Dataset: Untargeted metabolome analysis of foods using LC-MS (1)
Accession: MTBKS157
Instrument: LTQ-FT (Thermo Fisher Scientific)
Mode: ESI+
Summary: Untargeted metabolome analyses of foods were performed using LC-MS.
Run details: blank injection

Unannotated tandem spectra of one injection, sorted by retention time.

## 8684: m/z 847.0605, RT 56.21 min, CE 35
peak 259.1450 I=32 | peak 423.5093 I=20 | peak 467.5584 I=13 | peak 553.5081 I=53 | peak 572.4918 I=8 | peak 689.1213 I=14 | peak 718.5719 I=24 | peak 750.8661 I=24 | peak 753.6481 I=18 | peak 820.1423 I=100 | peak 829.0405 I=70

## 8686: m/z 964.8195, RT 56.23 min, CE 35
peak 326.3614 I=51 | peak 764.9477 I=75 | peak 818.5096 I=27 | peak 897.6644 I=10 | peak 922.5441 I=100 | peak 956.1028 I=72

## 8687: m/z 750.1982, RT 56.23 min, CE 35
peak 661.2447 I=31 | peak 678.2043 I=25 | peak 696.0778 I=55 | peak 706.0344 I=75 | peak 706.9932 I=18 | peak 708.9252 I=70 | peak 714.3141 I=53 | peak 733.7770 I=100

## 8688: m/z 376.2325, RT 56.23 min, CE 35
peak 155.1690 I=20 | peak 156.9241 I=4 | peak 205.0383 I=47 | peak 227.1176 I=10 | peak 264.9406 I=11 | peak 295.3006 I=5 | peak 296.1152 I=8 | peak 313.0530 I=8 | peak 317.0676 I=34 | peak 319.3477 I=12 | peak 326.6980 I=9 | peak 334.8596 I=6 | peak 340.8961 I=100 | peak 358.3024 I=15 | peak 358.9649 I=56

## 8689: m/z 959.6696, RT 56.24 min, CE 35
peak 790.9263 I=84 | peak 920.4908 I=100

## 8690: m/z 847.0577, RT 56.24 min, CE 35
peak 340.3203 I=61 | peak 562.4908 I=100 | peak 654.3799 I=15 | peak 722.2863 I=6 | peak 792.4817 I=12

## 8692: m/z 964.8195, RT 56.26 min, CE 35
peak 784.1381 I=24 | peak 858.1422 I=51 | peak 905.3397 I=62 | peak 945.8445 I=6 | peak 947.0992 I=53 | peak 949.6137 I=100

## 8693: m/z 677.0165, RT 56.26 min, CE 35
peak 615.2651 I=32 | peak 638.7108 I=28 | peak 640.9703 I=22 | peak 650.3036 I=37 | peak 658.0837 I=45 | peak 659.3339 I=95 | peak 668.4620 I=100

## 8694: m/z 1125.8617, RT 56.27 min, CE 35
peak 496.6434 I=30 | peak 566.7748 I=100 | peak 1019.2736 I=46 | peak 1036.4376 I=13

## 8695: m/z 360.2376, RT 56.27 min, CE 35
peak 250.9833 I=17 | peak 255.2498 I=12 | peak 260.2872 I=13 | peak 261.1924 I=13 | peak 265.2313 I=14 | peak 271.1823 I=28 | peak 292.9828 I=20 | peak 314.1031 I=13 | peak 315.0592 I=20 | peak 316.0298 I=15 | peak 319.2656 I=20 | peak 323.1276 I=34 | peak 324.1611 I=25 | peak 325.0110 I=25 | peak 328.8671 I=43 | peak 331.1390 I=25 | peak 342.1281 I=100 | peak 343.0433 I=64

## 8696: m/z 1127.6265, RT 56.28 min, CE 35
peak 1055.7347 I=100

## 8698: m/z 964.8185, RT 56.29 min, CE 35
peak 352.9356 I=100

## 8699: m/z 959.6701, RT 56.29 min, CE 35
peak 695.3286 I=21 | peak 942.1070 I=10 | peak 945.9702 I=100

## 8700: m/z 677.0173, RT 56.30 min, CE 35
peak 519.2724 I=100 | peak 622.1210 I=31 | peak 633.2972 I=45 | peak 658.7850 I=50

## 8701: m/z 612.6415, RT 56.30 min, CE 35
peak 271.1267 I=43 | peak 365.1686 I=13 | peak 447.9686 I=32 | peak 463.9332 I=12 | peak 472.9283 I=14 | peak 479.0374 I=18 | peak 532.2342 I=41 | peak 550.1177 I=14 | peak 551.0900 I=40 | peak 594.4016 I=34 | peak 595.2830 I=34 | peak 597.1142 I=100 | peak 610.3787 I=9

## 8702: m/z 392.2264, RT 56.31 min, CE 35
peak 117.9957 I=15 | peak 149.0157 I=89 | peak 150.0208 I=41 | peak 167.0191 I=30 | peak 168.9759 I=16 | peak 179.0474 I=20 | peak 251.2218 I=25 | peak 270.9521 I=27 | peak 278.7841 I=69 | peak 279.9521 I=94 | peak 323.0367 I=18 | peak 339.3121 I=15 | peak 343.0922 I=30 | peak 346.0692 I=14 | peak 350.9701 I=29 | peak 356.9019 I=100 | peak 374.2259 I=44 | peak 375.0988 I=17

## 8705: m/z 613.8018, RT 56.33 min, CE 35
peak 253.2513 I=14 | peak 266.1340 I=25 | peak 268.1418 I=31 | peak 284.2637 I=16 | peak 411.0078 I=15 | peak 450.0118 I=27 | peak 523.7806 I=97 | peak 595.2288 I=31 | peak 596.9584 I=33 | peak 601.2604 I=100

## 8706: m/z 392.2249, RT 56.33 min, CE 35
peak 112.8761 I=30 | peak 149.1638 I=100 | peak 167.0186 I=50 | peak 167.9867 I=10 | peak 171.0958 I=10 | peak 192.0450 I=20 | peak 235.1296 I=7 | peak 258.2195 I=19 | peak 278.9514 I=20 | peak 279.8582 I=34 | peak 319.8430 I=18 | peak 334.1218 I=40 | peak 343.1077 I=40 | peak 346.7552 I=17 | peak 357.1209 I=32 | peak 375.0703 I=11

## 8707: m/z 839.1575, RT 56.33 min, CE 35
peak 642.8799 I=81 | peak 715.6884 I=41 | peak 765.1255 I=100 | peak 802.2201 I=62 | peak 817.8471 I=45

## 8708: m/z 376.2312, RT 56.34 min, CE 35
peak 161.0079 I=5 | peak 169.0464 I=6 | peak 208.7540 I=5 | peak 241.1720 I=6 | peak 254.8366 I=5 | peak 260.8975 I=5 | peak 281.2583 I=6 | peak 291.1141 I=4 | peak 295.0829 I=5 | peak 313.1139 I=9 | peak 325.1404 I=5 | peak 327.2575 I=17 | peak 330.2974 I=8 | peak 331.2448 I=5 | peak 340.6501 I=9 | peak 341.2567 I=100 | peak 344.9596 I=6 | peak 359.2543 I=31

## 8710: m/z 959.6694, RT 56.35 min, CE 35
peak 292.8653 I=16 | peak 398.2734 I=47 | peak 458.0219 I=48 | peak 586.6205 I=16 | peak 746.9315 I=28 | peak 923.8914 I=16 | peak 931.5082 I=52 | peak 938.7017 I=100 | peak 941.6069 I=90

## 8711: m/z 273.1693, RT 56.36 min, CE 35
peak 122.9641 I=3 | peak 137.8518 I=4 | peak 163.1196 I=12 | peak 165.0235 I=1 | peak 166.1202 I=5 | peak 177.1900 I=3 | peak 189.1228 I=4 | peak 197.0555 I=7 | peak 198.8550 I=1 | peak 201.2402 I=3 | peak 203.0902 I=9 | peak 226.9695 I=11 | peak 231.1474 I=3 | peak 232.0899 I=5 | peak 243.7996 I=3 | peak 255.0966 I=100 | peak 256.1520 I=5 | peak 259.1203 I=2

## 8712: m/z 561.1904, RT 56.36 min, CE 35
peak 317.1599 I=19 | peak 366.4270 I=21 | peak 369.0756 I=9 | peak 407.3472 I=26 | peak 443.9656 I=27 | peak 467.2094 I=32 | peak 493.5087 I=27 | peak 515.9296 I=7 | peak 519.8281 I=10 | peak 526.2717 I=9 | peak 529.3792 I=20 | peak 543.1844 I=7 | peak 558.2094 I=21 | peak 559.0861 I=50 | peak 561.1826 I=100

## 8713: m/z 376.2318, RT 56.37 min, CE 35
peak 172.9671 I=24 | peak 223.1438 I=37 | peak 247.0102 I=12 | peak 286.7931 I=5 | peak 301.7090 I=17 | peak 313.1580 I=38 | peak 323.0203 I=33 | peak 327.1938 I=29 | peak 334.7910 I=18 | peak 340.3742 I=19 | peak 341.2089 I=83 | peak 357.8307 I=44 | peak 359.0755 I=100

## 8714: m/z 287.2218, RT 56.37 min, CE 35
peak 124.9848 I=4 | peak 171.1755 I=3 | peak 175.0539 I=4 | peak 177.1341 I=3 | peak 201.1440 I=10 | peak 227.0333 I=7 | peak 240.8933 I=7 | peak 245.9067 I=5 | peak 251.1468 I=4 | peak 252.2105 I=4 | peak 255.2438 I=4 | peak 256.1934 I=4 | peak 259.1355 I=4 | peak 260.0294 I=3 | peak 265.9427 I=4 | peak 266.8203 I=5 | peak 269.1622 I=100 | peak 270.2395 I=3

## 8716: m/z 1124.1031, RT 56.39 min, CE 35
peak 377.6316 I=23 | peak 666.9636 I=100

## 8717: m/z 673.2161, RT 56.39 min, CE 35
peak 509.2385 I=40 | peak 604.7153 I=64 | peak 635.1694 I=100 | peak 636.8414 I=36 | peak 655.0522 I=84 | peak 664.9949 I=18

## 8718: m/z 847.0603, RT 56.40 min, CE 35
peak 640.9663 I=68 | peak 816.1660 I=100

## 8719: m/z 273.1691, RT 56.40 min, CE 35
peak 105.0745 I=8 | peak 109.0742 I=3 | peak 147.1329 I=5 | peak 151.0484 I=6 | peak 173.1284 I=2 | peak 174.8449 I=3 | peak 184.7956 I=6 | peak 213.0684 I=3 | peak 223.9475 I=3 | peak 226.7471 I=2 | peak 232.0557 I=18 | peak 237.0871 I=17 | peak 241.1445 I=3 | peak 243.1307 I=8 | peak 245.2626 I=2 | peak 250.1011 I=3 | peak 255.1805 I=100 | peak 256.1389 I=18

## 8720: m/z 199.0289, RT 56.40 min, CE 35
peak 80.9418 I=22 | peak 82.9148 I=27 | peak 94.9987 I=13 | peak 98.0900 I=16 | peak 98.9191 I=50 | peak 100.1387 I=21 | peak 106.9580 I=26 | peak 111.0028 I=17 | peak 120.8968 I=41 | peak 123.0480 I=15 | peak 128.0630 I=18 | peak 134.9637 I=28 | peak 139.0899 I=22 | peak 157.0619 I=11 | peak 157.9639 I=76 | peak 163.1430 I=43 | peak 170.9312 I=24 | peak 181.1160 I=100

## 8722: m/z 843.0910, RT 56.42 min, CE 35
peak 780.2366 I=34 | peak 799.2253 I=96 | peak 801.3851 I=41 | peak 820.2513 I=30 | peak 824.8379 I=36 | peak 834.3063 I=100

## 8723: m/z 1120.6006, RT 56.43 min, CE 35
peak 537.8334 I=6 | peak 699.5248 I=100 | peak 889.9026 I=28 | peak 940.8508 I=5 | peak 990.1199 I=57

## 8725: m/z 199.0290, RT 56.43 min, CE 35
peak 68.9134 I=11 | peak 81.0204 I=19 | peak 82.9302 I=21 | peak 92.9532 I=14 | peak 97.0330 I=25 | peak 98.0264 I=12 | peak 98.9252 I=12 | peak 99.9973 I=10 | peak 106.9467 I=15 | peak 110.8460 I=32 | peak 120.9629 I=28 | peak 137.1684 I=13 | peak 139.0668 I=33 | peak 153.0649 I=10 | peak 157.1176 I=25 | peak 157.9187 I=24 | peak 163.1456 I=30 | peak 181.1103 I=100

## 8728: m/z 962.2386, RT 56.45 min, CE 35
peak 826.2429 I=75 | peak 834.1957 I=53 | peak 903.5233 I=37 | peak 917.7921 I=83 | peak 941.9268 I=36 | peak 943.5740 I=100

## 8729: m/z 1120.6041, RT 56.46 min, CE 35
peak 336.6805 I=20 | peak 340.1442 I=17 | peak 597.8606 I=7 | peak 716.8306 I=35 | peak 776.1975 I=45 | peak 975.0076 I=83 | peak 1017.0447 I=100 | peak 1100.8501 I=68

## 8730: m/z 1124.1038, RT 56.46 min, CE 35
peak 703.9753 I=9 | peak 751.8870 I=16 | peak 755.4079 I=10 | peak 997.1621 I=100

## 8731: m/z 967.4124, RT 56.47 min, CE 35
peak 511.7084 I=63 | peak 713.6305 I=71 | peak 911.9225 I=100 | peak 950.2061 I=93

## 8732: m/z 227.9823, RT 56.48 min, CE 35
peak 52.0043 I=2 | peak 88.0813 I=1 | peak 150.1355 I=1 | peak 157.9259 I=2 | peak 167.1529 I=4 | peak 168.1412 I=4 | peak 168.9724 I=9 | peak 172.1257 I=10 | peak 186.9137 I=100 | peak 191.1510 I=2 | peak 198.1556 I=4 | peak 207.1890 I=14 | peak 209.1526 I=6 | peak 210.2425 I=30 | peak 211.1286 I=2 | peak 213.1438 I=1

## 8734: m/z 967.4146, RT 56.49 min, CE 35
peak 298.1077 I=11 | peak 506.7286 I=19 | peak 637.0169 I=50 | peak 685.3004 I=8 | peak 931.3157 I=65 | peak 948.5689 I=100

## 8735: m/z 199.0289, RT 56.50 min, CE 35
peak 66.9901 I=6 | peak 80.9952 I=15 | peak 83.9149 I=6 | peak 92.9914 I=6 | peak 100.0582 I=19 | peak 107.0826 I=15 | peak 114.0117 I=7 | peak 121.0643 I=7 | peak 123.0836 I=36 | peak 124.8494 I=23 | peak 135.1318 I=7 | peak 139.0190 I=19 | peak 153.0957 I=9 | peak 157.9597 I=37 | peak 163.0767 I=42 | peak 171.1619 I=4 | peak 177.9019 I=8 | peak 181.0757 I=100

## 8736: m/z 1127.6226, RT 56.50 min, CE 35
peak 378.9169 I=100 | peak 434.3439 I=17 | peak 825.4976 I=38 | peak 1016.6396 I=25 | peak 1118.7852 I=36

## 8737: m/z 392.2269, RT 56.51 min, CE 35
peak 148.9764 I=65 | peak 179.0952 I=17 | peak 189.0565 I=32 | peak 197.0912 I=6 | peak 260.2714 I=47 | peak 279.0208 I=23 | peak 279.9953 I=21 | peak 333.0129 I=24 | peak 334.0451 I=21 | peak 338.1693 I=8 | peak 357.2105 I=100 | peak 374.0534 I=16

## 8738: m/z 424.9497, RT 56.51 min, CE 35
peak 183.2286 I=15 | peak 267.1624 I=12 | peak 296.2170 I=10 | peak 309.3366 I=16 | peak 314.2391 I=14 | peak 337.3797 I=8 | peak 338.3361 I=7 | peak 352.0578 I=7 | peak 363.2171 I=11 | peak 375.0045 I=17 | peak 379.2585 I=68 | peak 383.1842 I=9 | peak 383.8702 I=12 | peak 393.2141 I=10 | peak 396.9571 I=14 | peak 404.0830 I=28 | peak 406.2736 I=88 | peak 407.3412 I=100

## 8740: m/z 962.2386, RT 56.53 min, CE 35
peak 723.4125 I=28 | peak 896.9180 I=82 | peak 944.2971 I=100

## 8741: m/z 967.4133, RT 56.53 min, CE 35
peak 536.2563 I=6 | peak 879.9522 I=100 | peak 895.1214 I=57 | peak 948.6607 I=36

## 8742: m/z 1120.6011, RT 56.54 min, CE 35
peak 519.1954 I=23 | peak 705.4286 I=17 | peak 739.8126 I=13 | peak 890.2983 I=13 | peak 939.9183 I=100

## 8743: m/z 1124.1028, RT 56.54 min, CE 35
peak 767.3870 I=20 | peak 768.8129 I=40 | peak 907.2883 I=66 | peak 915.0984 I=39 | peak 949.2600 I=16 | peak 961.8424 I=27 | peak 1090.4619 I=94 | peak 1097.4423 I=100 | peak 1106.3364 I=25 | peak 1111.0624 I=95

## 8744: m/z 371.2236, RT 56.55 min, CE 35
peak 146.9306 I=3 | peak 165.1024 I=1 | peak 216.8550 I=1 | peak 221.0998 I=3 | peak 224.8034 I=5 | peak 240.9940 I=4 | peak 258.2763 I=4 | peak 259.0970 I=6 | peak 286.3056 I=9 | peak 317.3452 I=3 | peak 330.1845 I=16 | peak 335.3377 I=38 | peak 339.0930 I=2 | peak 343.3191 I=2 | peak 351.1093 I=5 | peak 353.2919 I=100

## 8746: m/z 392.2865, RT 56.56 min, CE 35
peak 148.8576 I=90 | peak 149.9661 I=40 | peak 167.0243 I=14 | peak 196.9058 I=14 | peak 220.2366 I=20 | peak 243.2456 I=11 | peak 245.1757 I=33 | peak 260.3159 I=11 | peak 261.1848 I=100 | peak 261.8720 I=62 | peak 279.3073 I=20 | peak 291.2134 I=31 | peak 328.9603 I=20 | peak 351.4008 I=28 | peak 357.2497 I=62 | peak 374.1784 I=38 | peak 375.2633 I=65 | peak 385.1362 I=26

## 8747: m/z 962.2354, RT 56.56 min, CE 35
peak 894.5223 I=44 | peak 924.6445 I=100 | peak 925.8792 I=34

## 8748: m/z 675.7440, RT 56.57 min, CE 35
peak 224.2835 I=8 | peak 283.1268 I=23 | peak 391.1046 I=43 | peak 520.6175 I=53 | peak 630.4012 I=20 | peak 639.3267 I=32 | peak 657.0426 I=100 | peak 659.5818 I=50 | peak 667.8770 I=25

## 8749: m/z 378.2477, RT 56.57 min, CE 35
peak 113.0351 I=4 | peak 134.8194 I=11 | peak 166.8182 I=6 | peak 204.7813 I=4 | peak 207.2217 I=14 | peak 215.9415 I=7 | peak 216.8022 I=8 | peak 254.9933 I=7 | peak 277.2258 I=5 | peak 281.3202 I=9 | peak 311.0876 I=10 | peak 328.7069 I=5 | peak 337.2201 I=5 | peak 343.4124 I=17 | peak 347.3194 I=21 | peak 357.3983 I=19 | peak 360.4195 I=100 | peak 361.2244 I=35

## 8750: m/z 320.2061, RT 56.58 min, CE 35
peak 80.9595 I=38 | peak 112.9079 I=15 | peak 122.9368 I=12 | peak 158.0972 I=37 | peak 168.8473 I=20 | peak 203.2542 I=14 | peak 228.8058 I=13 | peak 242.8473 I=22 | peak 245.0868 I=24 | peak 246.1482 I=23 | peak 249.0216 I=17 | peak 271.3231 I=46 | peak 278.2457 I=11 | peak 284.9368 I=68 | peak 289.1398 I=15 | peak 302.1261 I=100 | peak 303.0106 I=52 | peak 310.8414 I=14

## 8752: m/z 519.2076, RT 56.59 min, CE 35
peak 233.0837 I=28 | peak 250.8962 I=40 | peak 281.2045 I=33 | peak 313.8856 I=32 | peak 321.2260 I=25 | peak 388.1349 I=27 | peak 423.2173 I=73 | peak 424.4149 I=61 | peak 443.8499 I=37 | peak 463.4308 I=49 | peak 472.5695 I=79 | peak 476.8902 I=43 | peak 483.5660 I=100 | peak 484.2547 I=41 | peak 488.9755 I=49 | peak 500.3990 I=21 | peak 501.1455 I=35 | peak 510.2959 I=46

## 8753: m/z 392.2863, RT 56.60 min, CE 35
peak 148.9175 I=100 | peak 149.9158 I=18 | peak 155.1415 I=47 | peak 191.0603 I=17 | peak 211.0724 I=11 | peak 212.0412 I=24 | peak 221.1237 I=11 | peak 223.0734 I=10 | peak 225.2314 I=26 | peak 275.0736 I=10 | peak 278.9033 I=40 | peak 280.0059 I=56 | peak 309.9917 I=10 | peak 327.2328 I=18 | peak 333.4105 I=10 | peak 356.9336 I=13 | peak 362.7796 I=46 | peak 374.1556 I=62

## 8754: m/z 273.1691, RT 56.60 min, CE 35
peak 95.0819 I=10 | peak 122.9457 I=9 | peak 149.1476 I=10 | peak 161.1458 I=10 | peak 171.1740 I=23 | peak 173.0109 I=13 | peak 177.1789 I=13 | peak 185.2138 I=14 | peak 196.2010 I=17 | peak 199.0446 I=8 | peak 203.0046 I=26 | peak 229.2299 I=26 | peak 236.9761 I=16 | peak 238.0317 I=10 | peak 245.2385 I=9 | peak 255.1235 I=100 | peak 255.7639 I=12 | peak 267.2413 I=19

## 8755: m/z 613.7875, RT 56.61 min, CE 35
peak 313.2842 I=17 | peak 366.1076 I=35 | peak 367.2957 I=17 | peak 368.0002 I=20 | peak 369.1274 I=13 | peak 381.3981 I=6 | peak 446.5118 I=30 | peak 553.2687 I=48 | peak 555.4918 I=33 | peak 567.2282 I=10 | peak 593.0234 I=48 | peak 595.0831 I=86 | peak 595.9650 I=100 | peak 597.1192 I=14

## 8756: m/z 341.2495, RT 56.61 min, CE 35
peak 169.0361 I=6 | peak 171.1433 I=4 | peak 191.1620 I=4 | peak 209.2294 I=3 | peak 227.1922 I=3 | peak 237.0993 I=5 | peak 247.2145 I=4 | peak 259.1033 I=5 | peak 271.2582 I=3 | peak 281.0386 I=4 | peak 283.0485 I=3 | peak 294.9826 I=4 | peak 299.1722 I=6 | peak 300.0571 I=9 | peak 305.1875 I=13 | peak 323.2450 I=100 | peak 328.9980 I=3 | peak 332.2923 I=4

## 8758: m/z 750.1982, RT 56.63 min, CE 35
peak 672.1248 I=100 | peak 704.2827 I=54 | peak 732.5646 I=53

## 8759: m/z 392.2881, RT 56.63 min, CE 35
peak 148.9945 I=70 | peak 150.0027 I=100 | peak 156.8264 I=17 | peak 166.9112 I=34 | peak 168.0342 I=17 | peak 169.0794 I=30 | peak 211.0286 I=16 | peak 221.1918 I=17 | peak 278.8303 I=45 | peak 279.9785 I=75 | peak 288.9865 I=25 | peak 304.3264 I=15 | peak 328.8526 I=18 | peak 346.2001 I=27 | peak 347.4086 I=17 | peak 356.2499 I=17 | peak 357.0168 I=47 | peak 374.2600 I=64
